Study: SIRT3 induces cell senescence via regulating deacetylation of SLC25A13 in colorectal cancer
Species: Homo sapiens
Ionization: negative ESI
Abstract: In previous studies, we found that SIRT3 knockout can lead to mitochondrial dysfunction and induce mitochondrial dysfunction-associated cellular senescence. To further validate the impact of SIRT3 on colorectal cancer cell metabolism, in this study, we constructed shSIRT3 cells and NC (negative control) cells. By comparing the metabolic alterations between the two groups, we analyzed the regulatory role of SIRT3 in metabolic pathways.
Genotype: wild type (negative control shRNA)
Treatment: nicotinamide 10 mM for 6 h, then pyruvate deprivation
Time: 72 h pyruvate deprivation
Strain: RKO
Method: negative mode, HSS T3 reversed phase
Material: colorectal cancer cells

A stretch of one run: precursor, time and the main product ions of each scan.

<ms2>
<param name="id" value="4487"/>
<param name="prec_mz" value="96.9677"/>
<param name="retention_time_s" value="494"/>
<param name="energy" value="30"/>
<m_z>78.9572 96.9678</m_z>
<rel_int>100 19</rel_int>
</ms2>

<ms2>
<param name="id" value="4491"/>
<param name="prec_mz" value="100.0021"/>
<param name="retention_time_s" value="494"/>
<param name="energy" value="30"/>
<m_z>55.0172 57.0329 58.0280 59.0122 71.0262 72.9913 73.0278 73.9949 83.0117 100.0021</m_z>
<rel_int>2 21 2 4 1 100 9 1 1 61</rel_int>
</ms2>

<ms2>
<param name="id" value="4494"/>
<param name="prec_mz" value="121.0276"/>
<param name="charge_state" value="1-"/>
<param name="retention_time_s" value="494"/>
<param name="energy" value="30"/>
<m_z>66.0330 79.0282 82.0153 93.0328 94.0279 108.0197 121.0276</m_z>
<rel_int>1 1 1 1 17 1 100</rel_int>
</ms2>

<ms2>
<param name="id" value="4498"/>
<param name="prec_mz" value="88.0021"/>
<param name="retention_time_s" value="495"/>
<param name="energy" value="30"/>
<m_z>59.0119 60.9913 71.0120 88.0021</m_z>
<rel_int>21 100 40 27</rel_int>
</ms2>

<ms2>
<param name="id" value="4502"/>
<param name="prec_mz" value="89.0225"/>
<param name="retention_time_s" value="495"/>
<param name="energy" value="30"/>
<m_z>59.0121 60.9913 71.0119 87.0068 89.0225</m_z>
<rel_int>1 8 3 3 100</rel_int>
</ms2>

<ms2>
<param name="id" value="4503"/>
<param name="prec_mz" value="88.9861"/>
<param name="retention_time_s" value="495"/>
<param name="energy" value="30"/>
<m_z>59.0120 60.9913 71.0119 87.0069 88.9860</m_z>
<rel_int>13 100 36 27 55</rel_int>
</ms2>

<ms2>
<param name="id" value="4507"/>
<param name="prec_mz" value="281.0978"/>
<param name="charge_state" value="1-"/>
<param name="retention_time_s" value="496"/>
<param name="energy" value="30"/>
<m_z>61.9866 88.0384 133.0136 135.0291 150.0403 218.1018</m_z>
<rel_int>100 3 3 4 68 3</rel_int>
</ms2>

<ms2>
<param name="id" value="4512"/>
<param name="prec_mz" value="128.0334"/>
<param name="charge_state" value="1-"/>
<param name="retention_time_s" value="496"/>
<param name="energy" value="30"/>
<m_z>57.0327 59.0119 82.0279 84.0438 85.0276 85.0639 86.0227 101.0226 107.0245 128.0334</m_z>
<rel_int>1 1 3 1 33 1 1 3 1 100</rel_int>
</ms2>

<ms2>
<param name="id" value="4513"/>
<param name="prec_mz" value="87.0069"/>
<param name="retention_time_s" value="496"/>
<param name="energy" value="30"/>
<m_z>59.0121 87.0069</m_z>
<rel_int>19 100</rel_int>
</ms2>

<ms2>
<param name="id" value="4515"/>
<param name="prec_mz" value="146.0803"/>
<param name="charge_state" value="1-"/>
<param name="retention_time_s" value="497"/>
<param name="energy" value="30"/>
<m_z>59.0768 61.9866 71.0484 72.0070 82.9638 88.9796 99.0432 102.0328 114.9529 116.0698 146.0803</m_z>
<rel_int>3 5 100 4 3 3 29 15 3 5 67</rel_int>
</ms2>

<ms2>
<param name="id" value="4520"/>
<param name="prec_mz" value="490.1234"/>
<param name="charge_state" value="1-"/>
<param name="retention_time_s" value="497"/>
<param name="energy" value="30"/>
<m_z>78.9571 103.9184 129.9214 148.9398 158.9608 168.9808 198.9915 241.0029 270.0056 271.0136 272.0186 304.0116 412.2690 490.1231</m_z>
<rel_int>2 3 28 4 2 2 2 8 3 100 13 2 1 4</rel_int>
</ms2>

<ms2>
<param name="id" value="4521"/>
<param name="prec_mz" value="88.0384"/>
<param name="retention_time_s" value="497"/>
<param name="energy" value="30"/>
<m_z>59.0120 60.9914 71.0121 88.0385</m_z>
<rel_int>40 100 59 47</rel_int>
</ms2>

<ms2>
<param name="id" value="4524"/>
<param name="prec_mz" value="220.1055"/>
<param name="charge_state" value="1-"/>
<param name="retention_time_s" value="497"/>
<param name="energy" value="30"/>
<m_z>71.0120 71.0483 72.0154 72.0514 73.0161 73.0388 88.0385 89.0418 90.0426 146.0803 147.0839 148.0849 149.0884 220.1068</m_z>
<rel_int>9 6 2 1 5 3 100 30 47 29 16 47 2 72</rel_int>
</ms2>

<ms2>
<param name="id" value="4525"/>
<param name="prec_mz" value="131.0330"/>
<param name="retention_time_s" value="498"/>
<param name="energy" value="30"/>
<m_z>69.0328 87.0433 88.0466 113.0226 131.0331</m_z>
<rel_int>2 100 5 8 26</rel_int>
</ms2>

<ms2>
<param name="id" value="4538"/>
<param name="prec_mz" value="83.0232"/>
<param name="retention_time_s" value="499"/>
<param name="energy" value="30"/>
<m_z>66.9574 68.5723 83.0232</m_z>
<rel_int>3 1 100</rel_int>
</ms2>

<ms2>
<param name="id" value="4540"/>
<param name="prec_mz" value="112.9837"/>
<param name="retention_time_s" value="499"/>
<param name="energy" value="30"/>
<m_z>52.0177 57.0326 58.0281 68.9939 69.0328 70.0281 71.0121 71.0231 72.0071 72.9911 85.0278 86.0228 96.0072 112.9835</m_z>
<rel_int>1 2 1 100 16 2 4 5 8 3 12 13 15 5</rel_int>
</ms2>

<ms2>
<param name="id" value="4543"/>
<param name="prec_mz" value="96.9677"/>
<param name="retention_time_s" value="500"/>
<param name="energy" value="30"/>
<m_z>78.9572 96.9678</m_z>
<rel_int>100 18</rel_int>
</ms2>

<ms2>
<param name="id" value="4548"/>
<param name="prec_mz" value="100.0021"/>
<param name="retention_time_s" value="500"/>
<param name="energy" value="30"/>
<m_z>56.0204 57.0329 58.0281 59.0120 69.0874 71.0121 72.9913 73.0277 83.0227 100.0021</m_z>
<rel_int>2 28 2 8 2 7 100 18 2 98</rel_int>
</ms2>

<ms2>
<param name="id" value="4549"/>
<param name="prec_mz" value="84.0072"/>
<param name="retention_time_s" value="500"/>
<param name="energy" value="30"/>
<m_z>57.0328 57.9916 68.9201 68.9546 84.0072</m_z>
<rel_int>43 100 17 100 88</rel_int>
</ms2>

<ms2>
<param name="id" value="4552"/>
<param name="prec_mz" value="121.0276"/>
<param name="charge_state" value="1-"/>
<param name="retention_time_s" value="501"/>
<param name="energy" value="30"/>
<m_z>66.0331 79.0282 82.0154 94.0280 95.0233 108.0198 121.0276</m_z>
<rel_int>1 2 1 17 1 1 100</rel_int>
</ms2>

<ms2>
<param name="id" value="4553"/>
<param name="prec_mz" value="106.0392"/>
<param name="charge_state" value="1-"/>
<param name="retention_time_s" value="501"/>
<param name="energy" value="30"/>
<m_z>64.0049 64.0175 65.0127 65.9967 79.0282 106.0392</m_z>
<rel_int>4 11 25 19 1 100</rel_int>
</ms2>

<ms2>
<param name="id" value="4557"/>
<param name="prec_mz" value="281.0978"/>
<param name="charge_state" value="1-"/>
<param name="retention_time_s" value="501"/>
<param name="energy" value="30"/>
<m_z>61.9866 128.0333 130.0856 133.0138 135.0296 150.0153 150.0403 152.0317 170.0439 218.1022 235.1036 237.1205 263.1001 264.1025</m_z>
<rel_int>82 8 1 5 1 6 100 2 1 4 3 15 26 2</rel_int>
</ms2>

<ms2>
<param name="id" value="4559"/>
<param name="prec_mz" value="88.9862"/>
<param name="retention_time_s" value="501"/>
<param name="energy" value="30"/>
<m_z>59.0121 60.9913 67.9053 71.0120 72.9912 87.0069 88.9863</m_z>
<rel_int>55 100 19 96 15 80 54</rel_int>
</ms2>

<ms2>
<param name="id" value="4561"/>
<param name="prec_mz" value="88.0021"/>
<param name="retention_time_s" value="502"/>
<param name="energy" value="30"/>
<m_z>59.0120 60.9913 71.0120 72.8950 79.1106 88.0021</m_z>
<rel_int>52 100 83 11 8 53</rel_int>
</ms2>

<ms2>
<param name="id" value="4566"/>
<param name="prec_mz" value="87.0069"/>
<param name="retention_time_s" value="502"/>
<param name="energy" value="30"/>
<m_z>59.0119 65.8703 69.6119 69.6150 87.0069</m_z>
<rel_int>4 2 4 2 100</rel_int>
</ms2>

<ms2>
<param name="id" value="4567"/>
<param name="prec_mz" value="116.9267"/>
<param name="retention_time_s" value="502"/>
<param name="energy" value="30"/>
<m_z>59.0121 69.0351 71.0485 72.0073 73.0277 74.0228 74.0309 87.0432 90.0077 99.0068 99.9239 100.9241 116.9266</m_z>
<rel_int>4 1 4 3 45 5 1 3 2 5 15 2 100</rel_int>
</ms2>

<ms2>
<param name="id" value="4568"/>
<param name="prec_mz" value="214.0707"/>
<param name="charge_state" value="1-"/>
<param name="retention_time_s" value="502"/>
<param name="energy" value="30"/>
<m_z>57.0327 59.0118 74.0229 78.9572 84.0435 98.0592 116.0697 126.0542 129.1014 140.0100 152.9940 170.0440 197.1163 214.0711</m_z>
<rel_int>16 16 33 52 21 64 41 83 72 75 24 100 16 40</rel_int>
</ms2>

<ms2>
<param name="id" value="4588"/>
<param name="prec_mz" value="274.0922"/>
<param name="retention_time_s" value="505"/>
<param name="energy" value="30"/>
<m_z>78.9570 82.0279 88.0385 94.0278 99.9239 127.0492 138.0542 139.0578 145.0596 160.0592 193.0755 194.0789 195.0818 274.0905</m_z>
<rel_int>3 44 1 1 2 2 100 6 3 1 17 49 1 4</rel_int>
</ms2>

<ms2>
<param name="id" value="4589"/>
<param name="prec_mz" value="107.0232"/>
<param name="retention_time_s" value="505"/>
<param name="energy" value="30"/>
<m_z>64.0049 65.0127 65.9967 69.0872 90.0078 107.0234</m_z>
<rel_int>14 100 70 8 6 29</rel_int>
</ms2>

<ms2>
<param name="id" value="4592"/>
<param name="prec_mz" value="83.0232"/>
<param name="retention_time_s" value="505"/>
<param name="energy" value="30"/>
<m_z>66.9574 81.0328 83.0232</m_z>
<rel_int>2 1 100</rel_int>
</ms2>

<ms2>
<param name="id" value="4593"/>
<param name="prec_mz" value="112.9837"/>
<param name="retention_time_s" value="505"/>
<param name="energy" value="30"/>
<m_z>68.9939 69.0326 69.1025 70.0280 71.0119 71.0231 72.0073 72.9912 85.0277 86.0227 96.0071 112.9838</m_z>
<rel_int>100 7 2 1 1 3 5 1 7 5 7 5</rel_int>
</ms2>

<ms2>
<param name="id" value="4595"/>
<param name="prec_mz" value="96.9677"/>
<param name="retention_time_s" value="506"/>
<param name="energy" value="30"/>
<m_z>78.9572 96.9678</m_z>
<rel_int>100 18</rel_int>
</ms2>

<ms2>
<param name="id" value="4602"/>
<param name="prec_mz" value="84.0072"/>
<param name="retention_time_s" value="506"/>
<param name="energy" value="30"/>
<m_z>57.9917 68.9544 70.0386 78.8782 84.0072</m_z>
<rel_int>100 96 73 20 96</rel_int>
</ms2>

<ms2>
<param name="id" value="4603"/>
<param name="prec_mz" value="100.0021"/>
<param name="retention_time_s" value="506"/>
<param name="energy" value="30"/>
<m_z>57.0329 58.0279 59.0120 71.0121 72.9913 73.0276 75.0316 100.0021</m_z>
<rel_int>39 4 8 3 72 21 2 100</rel_int>
</ms2>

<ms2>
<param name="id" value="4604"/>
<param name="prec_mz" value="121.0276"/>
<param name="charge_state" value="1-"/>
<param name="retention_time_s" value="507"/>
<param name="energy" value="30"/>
<m_z>65.9967 66.0331 67.0283 79.0282 82.0153 93.0326 94.0279 95.0231 108.0198 121.0276</m_z>
<rel_int>1 1 1 1 1 1 17 1 1 100</rel_int>
</ms2>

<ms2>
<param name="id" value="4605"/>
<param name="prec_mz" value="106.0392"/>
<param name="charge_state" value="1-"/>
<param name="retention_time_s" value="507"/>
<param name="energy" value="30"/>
<m_z>64.0049 64.0175 65.0127 65.9967 79.0285 87.9232 106.0392</m_z>
<rel_int>4 11 26 14 1 1 100</rel_int>
</ms2>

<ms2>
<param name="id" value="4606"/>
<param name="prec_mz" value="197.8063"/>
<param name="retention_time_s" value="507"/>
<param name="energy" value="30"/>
<m_z>61.9865 103.9183 122.8924 123.9000 141.9106 155.1061 160.8403 162.8373 163.8376 197.8063</m_z>
<rel_int>1 5 1 2 2 1 32 82 1 100</rel_int>
</ms2>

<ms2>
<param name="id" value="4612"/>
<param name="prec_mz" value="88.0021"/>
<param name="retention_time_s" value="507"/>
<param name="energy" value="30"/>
<m_z>59.0120 60.9913 71.0120 88.0023</m_z>
<rel_int>64 50 100 46</rel_int>
</ms2>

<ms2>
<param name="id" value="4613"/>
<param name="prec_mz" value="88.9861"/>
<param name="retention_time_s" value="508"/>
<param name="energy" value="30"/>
<m_z>59.0121 60.9913 71.0121 72.9911 87.0069 88.9863</m_z>
<rel_int>52 100 90 16 62 54</rel_int>
</ms2>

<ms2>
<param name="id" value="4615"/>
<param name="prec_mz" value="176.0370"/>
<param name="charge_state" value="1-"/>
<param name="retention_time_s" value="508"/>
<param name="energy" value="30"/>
<m_z>57.0329 70.0279 82.0280 84.0436 98.0228 99.0260 128.0334 129.0371 132.0467 149.0335 176.0367</m_z>
<rel_int>2 3 1 35 100 4 95 4 5 2 68</rel_int>
</ms2>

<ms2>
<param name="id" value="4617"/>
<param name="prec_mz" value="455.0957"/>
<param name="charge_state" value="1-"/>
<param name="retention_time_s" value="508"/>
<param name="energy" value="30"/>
<m_z>78.9572 96.9677 138.9782 198.9996 212.0809 213.0154 241.0718 255.0875 455.0957</m_z>
<rel_int>47 100 4 16 3 14 6 10 34</rel_int>
</ms2>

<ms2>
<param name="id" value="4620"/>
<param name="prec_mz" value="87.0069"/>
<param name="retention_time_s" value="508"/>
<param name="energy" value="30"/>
<m_z>56.0490 60.0075 64.4547 69.6309 87.0069</m_z>
<rel_int>2 2 2 8 100</rel_int>
</ms2>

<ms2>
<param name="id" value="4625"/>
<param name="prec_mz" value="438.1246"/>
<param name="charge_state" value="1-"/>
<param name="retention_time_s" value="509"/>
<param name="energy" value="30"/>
<m_z>61.9866 78.9573 306.0733</m_z>
<rel_int>100 1 1</rel_int>
</ms2>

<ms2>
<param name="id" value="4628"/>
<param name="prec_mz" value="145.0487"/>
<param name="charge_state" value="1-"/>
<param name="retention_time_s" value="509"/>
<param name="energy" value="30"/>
<m_z>59.0121 65.9967 71.0484 81.0325 83.0484 84.0516 99.0800 101.0589 102.0330 102.0621 118.0391 119.0231 127.0381 145.0488</m_z>
<rel_int>3 3 2 4 85 4 7 100 13 5 21 9 3 54</rel_int>
</ms2>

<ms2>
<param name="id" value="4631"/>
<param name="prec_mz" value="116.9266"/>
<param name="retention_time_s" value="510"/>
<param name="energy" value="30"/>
<m_z>59.0121 69.0252 71.0484 72.0072 73.0276 74.0229 74.0309 90.0079 99.0068 99.9239 100.9239 116.9266</m_z>
<rel_int>3 1 12 3 47 4 2 2 4 14 1 100</rel_int>
</ms2>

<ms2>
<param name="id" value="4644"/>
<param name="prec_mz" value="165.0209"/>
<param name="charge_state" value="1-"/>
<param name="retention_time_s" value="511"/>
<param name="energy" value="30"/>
<m_z>57.0326 63.9607 72.9913 76.9685 79.9554 87.0068 96.9677 101.0225 121.0277 124.0496 136.9306 147.0431 149.9974 165.0205</m_z>
<rel_int>7 11 52 11 10 15 21 100 17 7 9 7 51 86</rel_int>
</ms2>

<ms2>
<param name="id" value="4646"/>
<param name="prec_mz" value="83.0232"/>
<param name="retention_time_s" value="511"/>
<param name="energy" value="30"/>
<m_z>66.9574 69.6992 83.0232</m_z>
<rel_int>2 1 100</rel_int>
</ms2>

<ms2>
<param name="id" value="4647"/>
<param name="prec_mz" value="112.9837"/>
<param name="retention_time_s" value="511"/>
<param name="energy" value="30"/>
<m_z>68.9939 69.0327 69.1026 71.0118 71.0230 72.0071 72.9911 85.0278 86.0227 96.0070 112.9838</m_z>
<rel_int>100 6 2 1 4 3 1 5 4 3 5</rel_int>
</ms2>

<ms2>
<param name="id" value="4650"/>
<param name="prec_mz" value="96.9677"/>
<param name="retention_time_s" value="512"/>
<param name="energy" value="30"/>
<m_z>78.9572 96.9678</m_z>
<rel_int>100 18</rel_int>
</ms2>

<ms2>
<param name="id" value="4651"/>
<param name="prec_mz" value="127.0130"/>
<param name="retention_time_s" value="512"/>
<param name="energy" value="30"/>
<m_z>82.0279 83.0483 84.0434 85.0273 85.0388 86.0227 127.0130</m_z>
<rel_int>32 7 11 6 30 21 100</rel_int>
</ms2>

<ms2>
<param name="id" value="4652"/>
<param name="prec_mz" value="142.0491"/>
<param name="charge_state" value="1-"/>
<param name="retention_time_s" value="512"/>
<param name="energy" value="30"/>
<m_z>84.0435 99.0432 114.0544 136.8673 142.0489</m_z>
<rel_int>24 29 5 5 100</rel_int>
</ms2>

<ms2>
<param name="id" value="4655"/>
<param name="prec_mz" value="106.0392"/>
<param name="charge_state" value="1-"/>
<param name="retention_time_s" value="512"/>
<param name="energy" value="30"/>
<m_z>64.0049 64.0175 65.0127 65.9968 79.0282 106.0391</m_z>
<rel_int>3 10 26 11 2 100</rel_int>
</ms2>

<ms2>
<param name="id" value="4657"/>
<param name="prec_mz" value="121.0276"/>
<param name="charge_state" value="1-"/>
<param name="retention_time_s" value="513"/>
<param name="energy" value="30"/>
<m_z>61.9865 65.9966 66.0330 79.0284 82.0152 93.0328 94.0279 95.0231 108.0196 121.0276</m_z>
<rel_int>1 1 1 2 1 1 17 1 1 100</rel_int>
</ms2>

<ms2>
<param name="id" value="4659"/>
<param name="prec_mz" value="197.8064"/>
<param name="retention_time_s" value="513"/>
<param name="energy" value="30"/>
<m_z>61.9865 103.9184 122.8923 137.0956 141.9107 153.8982 155.1059 160.8403 162.8373 163.8378 197.8063</m_z>
<rel_int>2 5 1 1 2 1 1 32 85 2 100</rel_int>
</ms2>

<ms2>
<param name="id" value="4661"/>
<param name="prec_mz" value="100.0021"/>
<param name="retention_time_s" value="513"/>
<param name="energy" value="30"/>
<m_z>57.0329 58.0279 59.0120 71.0120 72.9913 73.0275 81.9378 88.9059 100.0021</m_z>
<rel_int>38 5 9 4 69 19 2 2 100</rel_int>
</ms2>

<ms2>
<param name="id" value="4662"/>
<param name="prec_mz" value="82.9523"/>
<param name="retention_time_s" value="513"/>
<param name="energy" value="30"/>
<m_z>66.9574 82.9523</m_z>
<rel_int>4 100</rel_int>
</ms2>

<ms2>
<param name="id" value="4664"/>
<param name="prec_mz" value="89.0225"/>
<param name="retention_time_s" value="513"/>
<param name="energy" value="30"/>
<m_z>59.0120 60.9913 71.0120 87.0068 89.0225</m_z>
<rel_int>2 8 3 2 100</rel_int>
</ms2>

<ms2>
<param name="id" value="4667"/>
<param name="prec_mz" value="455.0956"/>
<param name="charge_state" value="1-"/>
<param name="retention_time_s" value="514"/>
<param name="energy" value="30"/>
<m_z>78.9572 96.9677 138.9779 198.9995 212.0805 213.0158 241.0716 255.0871 306.0776 455.0947</m_z>
<rel_int>51 100 4 13 3 14 6 10 1 37</rel_int>
</ms2>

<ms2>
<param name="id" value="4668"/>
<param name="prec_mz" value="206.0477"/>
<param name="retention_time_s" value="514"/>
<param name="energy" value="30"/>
<m_z>63.9606 72.0073 76.9684 79.9555 84.0435 86.0229 98.0592 114.0179 125.8713 142.0491 157.8612 164.0368 191.0241 206.0475</m_z>
<rel_int>14 11 12 15 11 89 95 14 24 77 14 68 47 100</rel_int>
</ms2>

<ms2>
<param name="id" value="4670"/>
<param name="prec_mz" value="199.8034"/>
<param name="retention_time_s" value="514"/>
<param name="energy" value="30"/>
<m_z>59.0119 61.9864 87.0067 103.9183 139.0746 139.1109 156.1006 157.0853 162.8373 164.8343 182.9774 183.0641 183.1010 199.8033</m_z>
<rel_int>3 2 1 3 1 5 3 3 63 62 4 2 2 100</rel_int>
</ms2>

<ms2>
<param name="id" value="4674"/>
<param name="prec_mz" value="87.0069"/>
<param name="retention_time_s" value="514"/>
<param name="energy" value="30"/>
<m_z>59.0120 63.6218 68.6740 76.5913 87.0069</m_z>
<rel_int>3 2 14 2 100</rel_int>
</ms2>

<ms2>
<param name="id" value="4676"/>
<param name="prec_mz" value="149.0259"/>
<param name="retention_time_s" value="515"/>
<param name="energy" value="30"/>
<m_z>65.0125 89.9561 106.0392 110.9227 121.0274 122.0224 133.0134 134.0213 145.0307 149.0229</m_z>
<rel_int>16 19 27 14 100 20 29 18 15 86</rel_int>
</ms2>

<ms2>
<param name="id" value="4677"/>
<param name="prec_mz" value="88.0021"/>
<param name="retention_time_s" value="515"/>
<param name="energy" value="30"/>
<m_z>59.0119 60.9912 71.0120 85.9870 88.0022</m_z>
<rel_int>72 48 100 13 63</rel_int>
</ms2>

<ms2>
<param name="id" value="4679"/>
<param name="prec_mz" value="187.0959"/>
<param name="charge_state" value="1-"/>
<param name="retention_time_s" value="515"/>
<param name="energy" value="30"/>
<m_z>59.0121 61.9865 74.9891 97.0641 99.9240 115.9183 116.9263 125.0952 126.0986 141.8663 159.8769 160.0501 169.0854 187.0958</m_z>
<rel_int>8 13 10 6 10 6 5 100 6 59 38 7 5 74</rel_int>
</ms2>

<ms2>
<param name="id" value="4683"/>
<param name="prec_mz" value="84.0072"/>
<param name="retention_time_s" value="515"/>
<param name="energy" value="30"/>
<m_z>52.9376 57.0327 57.9917 59.0407 68.9543 84.0073</m_z>
<rel_int>23 46 92 24 100 88</rel_int>
</ms2>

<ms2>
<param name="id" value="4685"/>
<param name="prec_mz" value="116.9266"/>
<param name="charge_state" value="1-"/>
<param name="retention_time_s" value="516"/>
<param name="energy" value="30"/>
<m_z>59.0121 71.0483 72.0073 73.0276 74.0229 74.0309 90.0079 99.0069 99.9239 100.9240 116.9266</m_z>
<rel_int>3 1 3 42 4 1 2 4 14 2 100</rel_int>
</ms2>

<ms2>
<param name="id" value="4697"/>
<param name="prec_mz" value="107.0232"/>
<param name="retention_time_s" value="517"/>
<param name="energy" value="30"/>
<m_z>64.0049 65.0127 65.9967 79.0281 80.0122 89.9735 90.0078 98.0538 103.9182 107.0234</m_z>
<rel_int>12 100 52 2 1 1 8 1 2 26</rel_int>
</ms2>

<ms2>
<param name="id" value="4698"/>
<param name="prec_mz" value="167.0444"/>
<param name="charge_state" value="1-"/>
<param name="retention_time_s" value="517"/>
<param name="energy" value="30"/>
<m_z>61.9866 78.9571 80.0487 82.0279 82.9523 83.0231 123.0545 123.0794 124.0497 124.0579 125.0337 132.8662 152.0093 167.0445</m_z>
<rel_int>26 6 33 6 44 2 100 4 4 5 4 5 3 30</rel_int>
</ms2>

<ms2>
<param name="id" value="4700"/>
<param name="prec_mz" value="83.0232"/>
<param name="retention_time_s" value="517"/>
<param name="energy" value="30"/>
<m_z>66.9574 69.7001 83.0232</m_z>
<rel_int>2 1 100</rel_int>
</ms2>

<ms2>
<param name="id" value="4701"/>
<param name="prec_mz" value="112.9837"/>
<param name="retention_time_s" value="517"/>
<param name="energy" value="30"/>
<m_z>68.9939 69.0326 69.1024 71.0120 71.0231 72.0072 84.9889 85.0276 86.0228 96.0072 112.9837</m_z>
<rel_int>100 5 2 1 5 6 1 7 4 4 6</rel_int>
</ms2>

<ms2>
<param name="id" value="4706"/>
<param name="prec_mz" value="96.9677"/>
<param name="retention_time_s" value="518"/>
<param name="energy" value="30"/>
<m_z>78.9572 96.9678</m_z>
<rel_int>100 19</rel_int>
</ms2>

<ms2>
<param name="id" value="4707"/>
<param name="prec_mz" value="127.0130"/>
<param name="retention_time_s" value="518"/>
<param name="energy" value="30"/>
<m_z>58.0279 71.0218 71.0256 82.0279 82.9943 83.0482 84.0434 85.0388 86.0229 88.9859 96.9181 110.0229 127.0130</m_z>
<rel_int>8 7 6 33 7 9 21 39 13 5 6 7 100</rel_int>
</ms2>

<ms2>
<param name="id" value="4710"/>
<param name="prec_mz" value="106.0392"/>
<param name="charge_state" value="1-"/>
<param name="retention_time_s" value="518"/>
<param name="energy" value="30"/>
<m_z>64.0050 64.0175 65.0127 65.9967 79.0282 106.0392</m_z>
<rel_int>4 12 26 11 1 100</rel_int>
</ms2>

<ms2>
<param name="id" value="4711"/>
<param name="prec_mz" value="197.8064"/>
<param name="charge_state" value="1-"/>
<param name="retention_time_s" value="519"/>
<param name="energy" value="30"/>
<m_z>61.9867 85.0276 103.9183 141.9105 154.0850 155.1057 160.8403 162.8373 163.8374 197.8063</m_z>
<rel_int>2 2 4 2 2 2 34 91 1 100</rel_int>
</ms2>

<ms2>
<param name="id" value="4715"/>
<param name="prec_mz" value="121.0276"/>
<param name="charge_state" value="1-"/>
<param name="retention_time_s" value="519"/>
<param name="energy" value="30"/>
<m_z>61.9865 65.9966 66.0331 67.0283 79.0284 82.0153 93.0324 94.0279 95.0231 108.0199 121.0276</m_z>
<rel_int>1 1 1 1 2 1 1 18 1 1 100</rel_int>
</ms2>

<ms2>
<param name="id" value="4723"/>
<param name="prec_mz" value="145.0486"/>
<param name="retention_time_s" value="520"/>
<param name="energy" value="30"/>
<m_z>59.0120 74.0228 83.0483 84.0519 99.0431 99.0791 101.0589 102.0329 102.0545 102.0619 118.0392 119.0233 127.0387 145.0490</m_z>
<rel_int>7 5 63 5 4 3 100 17 3 4 32 6 4 64</rel_int>
</ms2>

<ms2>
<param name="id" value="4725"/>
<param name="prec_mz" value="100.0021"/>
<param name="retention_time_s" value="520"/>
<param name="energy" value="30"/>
<m_z>57.0330 58.0278 59.0120 71.0119 71.0253 72.9913 73.0278 100.0021</m_z>
<rel_int>37 5 9 4 2 48 20 100</rel_int>
</ms2>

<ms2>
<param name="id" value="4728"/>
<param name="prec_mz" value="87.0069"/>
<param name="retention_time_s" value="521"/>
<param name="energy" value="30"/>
<m_z>59.0120 63.0225 70.4458 80.6608 80.6808 87.0069</m_z>
<rel_int>3 2 3 2 2 100</rel_int>
</ms2>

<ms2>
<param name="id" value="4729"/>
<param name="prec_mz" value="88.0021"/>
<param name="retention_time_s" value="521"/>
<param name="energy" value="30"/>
<m_z>59.0119 60.9913 71.0120 88.0023</m_z>
<rel_int>49 34 100 49</rel_int>
</ms2>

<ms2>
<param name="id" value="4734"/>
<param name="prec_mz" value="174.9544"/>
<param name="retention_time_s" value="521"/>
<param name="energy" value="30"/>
<m_z>61.9865 65.9966 91.0284 118.9643 121.0387 131.0691 132.0542 134.0339 134.0439 146.9593 147.9623 148.0498 149.0339 174.9544</m_z>
<rel_int>1 1 1 13 1 2 1 5 1 100 2 7 2 11</rel_int>
</ms2>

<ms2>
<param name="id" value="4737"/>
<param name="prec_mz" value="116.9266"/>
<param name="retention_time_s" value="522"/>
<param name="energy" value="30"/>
<m_z>59.0121 71.0483 72.0072 73.0277 74.0229 74.0309 90.0078 99.0068 99.9239 100.9238 116.9266</m_z>
<rel_int>3 1 3 46 5 2 2 5 13 2 100</rel_int>
</ms2>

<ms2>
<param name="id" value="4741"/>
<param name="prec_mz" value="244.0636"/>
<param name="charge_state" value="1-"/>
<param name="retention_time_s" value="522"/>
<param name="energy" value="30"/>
<m_z>61.9866 85.0275 99.0432 110.0229 111.0307 124.0384 124.0748 124.8894 134.0594 152.0698 160.8406 197.9048 200.0735 244.0635</m_z>
<rel_int>100 10 14 15 98 12 6 9 28 31 13 41 11 60</rel_int>
</ms2>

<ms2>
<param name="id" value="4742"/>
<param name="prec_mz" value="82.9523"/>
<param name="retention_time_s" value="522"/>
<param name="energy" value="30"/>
<m_z>66.9575 82.9523</m_z>
<rel_int>5 100</rel_int>
</ms2>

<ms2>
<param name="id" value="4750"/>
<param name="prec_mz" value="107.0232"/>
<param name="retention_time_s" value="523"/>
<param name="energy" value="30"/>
<m_z>64.0049 65.0127 65.9967 69.8796 79.9998 80.0120 81.0072 90.0078 107.0234</m_z>
<rel_int>11 100 51 3 1 2 1 6 23</rel_int>
</ms2>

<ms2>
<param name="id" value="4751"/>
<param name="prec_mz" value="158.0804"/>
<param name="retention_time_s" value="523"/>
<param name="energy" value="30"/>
<m_z>59.0121 73.0277 74.0228 95.0481 97.0640 102.9868 114.0541 114.0905 115.0745 116.0699 130.9816 132.0547 141.0538 158.0805</m_z>
<rel_int>7 3 4 6 100 3 4 9 37 8 9 4 4 44</rel_int>
</ms2>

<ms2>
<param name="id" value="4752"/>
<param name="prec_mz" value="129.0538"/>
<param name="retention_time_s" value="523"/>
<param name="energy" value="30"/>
<m_z>57.0327 58.0280 61.9866 65.0127 71.0234 74.0229 85.0276 85.0635 86.0591 88.0385 89.0126 101.0227 112.0385 129.0527</m_z>
<rel_int>6 19 59 48 5 4 100 6 42 84 8 36 24 26</rel_int>
</ms2>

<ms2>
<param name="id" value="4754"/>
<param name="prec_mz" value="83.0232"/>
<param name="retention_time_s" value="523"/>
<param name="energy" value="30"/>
<m_z>66.9574 83.0232</m_z>
<rel_int>1 100</rel_int>
</ms2>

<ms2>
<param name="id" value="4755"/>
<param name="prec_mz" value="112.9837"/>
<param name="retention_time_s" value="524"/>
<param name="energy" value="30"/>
<m_z>58.0280 68.9939 69.0327 69.1021 71.0120 71.0231 72.0073 85.0275 86.0228 96.0070 112.9837</m_z>
<rel_int>2 100 7 5 2 6 6 6 6 6 5</rel_int>
</ms2>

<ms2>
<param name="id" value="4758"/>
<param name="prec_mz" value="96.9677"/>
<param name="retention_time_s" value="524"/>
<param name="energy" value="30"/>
<m_z>78.9572 96.9678</m_z>
<rel_int>100 19</rel_int>
</ms2>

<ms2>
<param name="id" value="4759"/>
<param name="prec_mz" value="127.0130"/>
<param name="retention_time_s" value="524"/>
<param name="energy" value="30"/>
<m_z>55.0453 57.9737 74.0940 82.0280 83.0483 84.0436 85.0390 86.0227 99.0430 100.0382 101.0049 110.0232 127.0130</m_z>
<rel_int>6 6 5 45 9 28 45 22 5 7 11 6 100</rel_int>
</ms2>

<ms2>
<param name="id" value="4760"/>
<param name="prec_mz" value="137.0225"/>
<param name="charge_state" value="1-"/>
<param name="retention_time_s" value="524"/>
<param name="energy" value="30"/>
<m_z>66.0078 67.0283 68.0124 82.0278 93.0327 94.0282 94.0356 95.0231 108.0195 108.8978 109.0274 110.0227 111.0177 137.0224</m_z>
<rel_int>2 4 2 2 100 8 8 4 4 1 6 2 2 38</rel_int>
</ms2>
